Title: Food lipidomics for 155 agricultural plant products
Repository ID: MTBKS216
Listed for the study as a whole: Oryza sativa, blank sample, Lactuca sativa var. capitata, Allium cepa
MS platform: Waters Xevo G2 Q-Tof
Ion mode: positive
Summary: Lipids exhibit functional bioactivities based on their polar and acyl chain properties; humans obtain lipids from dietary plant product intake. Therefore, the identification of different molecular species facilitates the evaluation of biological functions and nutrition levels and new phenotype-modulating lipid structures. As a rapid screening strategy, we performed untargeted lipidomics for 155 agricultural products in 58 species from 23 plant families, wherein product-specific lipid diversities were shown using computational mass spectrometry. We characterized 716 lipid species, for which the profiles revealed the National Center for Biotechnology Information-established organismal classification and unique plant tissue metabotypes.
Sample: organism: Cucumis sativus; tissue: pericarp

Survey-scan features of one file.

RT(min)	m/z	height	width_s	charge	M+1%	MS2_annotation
0.26	164.128	2.5e3	3	-	-
0.26	104.107	2.4e3	3	1	15
0.26	127.039	1.9e3	4	-	-
0.26	118.087	1.7e3	4	-	-
0.27	219.027	8.1e3	5	-	-
0.27	176.011	3.9e3	3	1	9
0.27	145.051	1.9e3	5	-	-
0.27	138.055	8.1e3	4	1	15
0.27	132.102	3.9e3	5	-	-
0.28	155.154	3.8e3	4	-	-
0.28	147.077	2.6e3	6	-	-
0.28	188.071	1.6e3	4	-	-
0.28	166.086	4.6e3	4	-	-
0.28	259.022	2.4e3	4	-	-
0.28	183.185	2.1e3	5	-	-
0.29	130.050	4.5e3	6	1	14
0.29	180.087	2.6e3	4	-	-
0.29	285.109	2.5e3	4	1	16
0.29	120.081	1.7e3	4	-	-
0.29	291.048	1.0e4	4	1	14
0.29	305.063	3.6e3	3	-	-
0.30	331.151	1.8e3	4	-	-
0.31	203.053	3.3e3	7	-	-
0.31	338.062	1.6e3	2	-	-
0.31	455.201	2.4e3	3	-	-
0.31	381.081	2.1e3	7	-	-
0.32	202.121	1.8e3	3	-	-
0.32	501.172	3.7e3	3	-	-
0.34	229.143	3.2e3	5	1	18
0.35	171.149	2.7e3	7	-	-
0.37	217.050	1.7e3	4	-	-
0.40	226.180	2.4e3	6	-	-
0.45	181.121	1.7e3	5	1	16
0.47	408.223	3.8e3	9	1	21
0.47	285.132	3.2e3	8	-	-
0.47	199.180	3.0e3	7	-	-
0.47	373.185	2.3e3	6	-	-
0.58	249.205	1.9e3	6	1	15
0.58	422.238	3.4e3	8	-	-
0.60	249.209	1.8e3	2	-	-
0.61	269.200	2.7e3	19	-	-
0.64	225.196	5.2e3	8	1	21
0.67	299.148	2.0e3	9	-	-
0.70	275.200	1.7e3	4	-	-
0.79	268.191	5.0e3	7	-	-
0.81	267.185	1.2e4	6	-	-
0.90	227.164	2.3e3	8	-	-
1.07	294.206	1.8e3	7	-	-
1.20	277.215	3.4e3	7	1	25
1.30	149.024	1.2e4	6	1	13
1.30	316.283	4.4e3	7	1	18
1.31	279.159	5.0e3	6	-	-
1.31	205.086	3.0e3	6	-	-
1.34	518.322	1.1e4	11	1	31
1.52	537.301	4.4e3	4	1	27
1.52	546.362	3.1e3	5	1	28
1.53	353.268	1.3e4	5	1	24
1.53	497.309	3.9e3	5	-	-
1.53	409.272	2.3e3	6	1	39
1.54	532.346	9.0e3	5	1	36
1.54	574.392	2.3e3	3	-	-
1.62	520.338	1.3e4	11	1	26	LPC 18:2, C26H50NO7P [M+H]+
1.66	478.290	2.7e3	4	1	25
1.70	342.299	5.6e3	5	1	25
1.76	409.273	1.8e3	5	1	37
1.81	285.134	1.7e3	7	-	-
1.81	457.280	2.2e3	6	1	33
1.81	274.157	1.9e3	3	-	-
1.83	504.322	1.9e4	4	1	36
1.83	492.314	1.1e4	5	1	27
1.83	487.294	7.3e3	4	1	31
1.83	546.362	4.1e3	4	-	-
1.83	545.350	3.7e3	4	-	-
1.83	532.351	2.9e3	4	-	-
1.83	518.336	2.7e3	4	1	40
1.83	534.361	2.0e3	6	1	33
1.85	228.231	3.8e3	4	1	11
1.90	615.239	2.0e3	4	-	-
1.91	614.237	2.2e3	4	-	-
1.93	496.338	1.5e4	5	1	34	LPC 16:0, C24H50NO7P [M+H]+
1.95	454.290	6.5e3	4	1	23
2.00	393.277	4.2e3	5	1	33
2.00	335.259	4.0e3	5	1	20
2.00	1033.322	2.7e3	4	1	18
2.01	353.267	4.7e4	5	1	27
2.01	375.254	1.5e4	5	-	-
2.01	261.221	1.4e4	5	1	23
2.01	370.294	1.2e4	5	1	22	C21H40NO4+
2.01	243.210	3.9e3	5	1	28
2.04	506.332	5.2e3	5	1	30
2.06	619.431	4.5e3	7	1	36
2.07	618.425	5.7e3	6	-	-
2.11	798.492	2.0e3	5	-	-
2.12	840.544	2.4e3	4	1	53
2.13	1029.071	6.9e3	3	2	113
2.13	1028.820	3.7e3	3	-	-
2.13	1029.321	9.0e3	3	1	23
2.13	1029.820	5.2e3	3	1	11
2.16	856.538	4.6e3	4	1	55
2.17	619.428	2.4e3	4	-	-
2.18	383.315	1.1e4	5	1	24
2.18	619.433	2.0e3	6	-	-
2.19	566.380	1.5e5	5	1	31
2.19	618.422	3.2e3	7	-	-
2.19	629.260	3.2e3	5	-	-
2.19	512.332	2.9e3	4	1	23
2.19	628.253	2.4e3	4	-	-
2.20	629.253	3.3e3	5	-	-
2.29	355.283	1.3e4	4	1	26
2.29	263.238	1.2e4	4	1	20
2.29	377.267	7.1e3	4	1	21
2.29	337.274	6.2e3	4	1	23
2.29	372.309	5.2e3	4	1	36
2.29	245.227	4.0e3	6	-	-
2.31	315.253	4.7e4	4	1	20
2.31	259.191	3.2e3	4	-	-
2.35	594.278	2.7e3	6	-	-
2.36	1162.997	1.9e3	3	3	234
2.39	256.264	1.2e4	3	1	17
2.41	826.522	5.3e3	4	1	44
2.41	524.377	2.4e3	9	-	-
2.43	784.475	3.8e3	3	1	63
2.43	524.370	3.3e3	7	-	-
2.50	331.284	1.2e4	4	-	-
2.50	313.273	7.2e3	4	-	-
2.50	566.400	6.5e3	11	-	-
2.50	282.279	2.7e3	6	-	-
2.53	583.413	4.0e4	9	1	44
2.53	565.404	1.2e4	8	-	-
2.53	181.123	5.0e3	8	-	-
2.53	567.412	2.3e3	7	-	-
2.55	1158.003	9.2e3	4	3	120
2.57	601.422	1.2e5	9	1	39	C40H57O4+
2.57	600.416	8.6e4	18	-	-
2.61	828.535	4.9e3	6	1	60
2.61	599.410	4.9e3	9	-	-
2.61	617.423	1.7e3	11	-	-
2.62	415.300	3.0e3	3	1	21
2.62	567.416	2.2e3	8	-	-
2.63	820.548	4.6e3	10	1	47
2.65	786.491	4.3e3	4	1	51
2.65	419.780	1.7e3	6	2	55
2.66	607.291	2.5e3	6	1	39
2.66	419.785	2.0e3	5	2	48
2.68	282.222	2.1e4	3	1	21
2.69	1072.215	1.8e3	3	3	179
2.71	1073.211	2.1e3	4	-	-
2.72	601.423	2.3e5	4	1	44	C40H57O4+
2.72	986.604	7.0e3	4	1	50
2.77	804.538	4.5e3	5	1	60
2.77	794.537	2.3e3	8	1	58
2.78	810.534	3.2e3	8	1	57
2.78	794.526	3.0e3	5	1	45
2.79	762.489	8.5e3	4	1	40
2.79	810.525	3.3e3	7	1	55
2.79	599.408	1.7e3	5	-	-
2.81	284.294	2.9e4	4	1	19
2.85	822.560	3.9e3	13	-	-
2.87	432.786	2.3e3	7	2	62
2.89	433.796	8.0e3	7	2	57
2.89	441.793	4.3e3	5	2	52
2.90	848.579	2.9e4	5	1	53
2.90	806.532	2.4e4	6	1	46
2.90	420.772	3.7e3	7	-	-
2.92	310.308	2.8e3	8	-	-
2.92	412.769	1.8e3	5	2	47
2.95	611.466	4.7e3	4	1	46
2.95	776.509	2.2e3	6	-	-
2.97	824.550	4.0e4	4	1	47
2.97	812.541	8.6e3	6	-	-
2.97	829.503	6.8e3	6	1	37
2.97	813.530	5.9e3	4	1	44
2.97	796.544	5.0e3	7	1	52
2.97	794.529	2.5e3	9	-	-
2.97	866.597	2.0e3	9	-	-
2.97	798.565	1.8e3	6	-	-
2.98	379.261	4.0e3	6	1	25
2.98	789.511	1.9e3	4	-	-
3.04	600.415	5.5e4	6	-	-
3.05	601.421	7.4e4	6	1	36	C40H57O4+
3.08	850.594	2.2e4	7	1	57
3.08	434.803	8.8e3	7	2	56
3.08	442.801	5.8e3	7	2	48
3.08	421.779	2.2e3	14	2	59
3.11	808.547	1.6e4	7	1	49
3.11	413.780	2.7e3	10	2	39
3.15	585.428	1.3e5	7	1	42	C40H57O3+
3.15	391.283	4.8e4	9	1	25
3.15	584.421	4.4e4	9	-	-
3.15	568.422	3.1e4	7	1	21
3.15	149.023	1.3e4	7	1	8
3.15	181.121	8.6e3	13	1	12
3.15	167.033	6.4e3	9	-	-
3.15	788.545	5.8e3	9	1	31
3.15	279.157	5.6e3	9	-	-
3.15	209.081	2.2e3	9	-	-
3.15	450.357	2.1e3	10	1	37
3.15	814.559	1.9e3	9	-	-
3.15	436.340	1.7e3	9	-	-
3.18	567.418	3.6e4	14	-	-
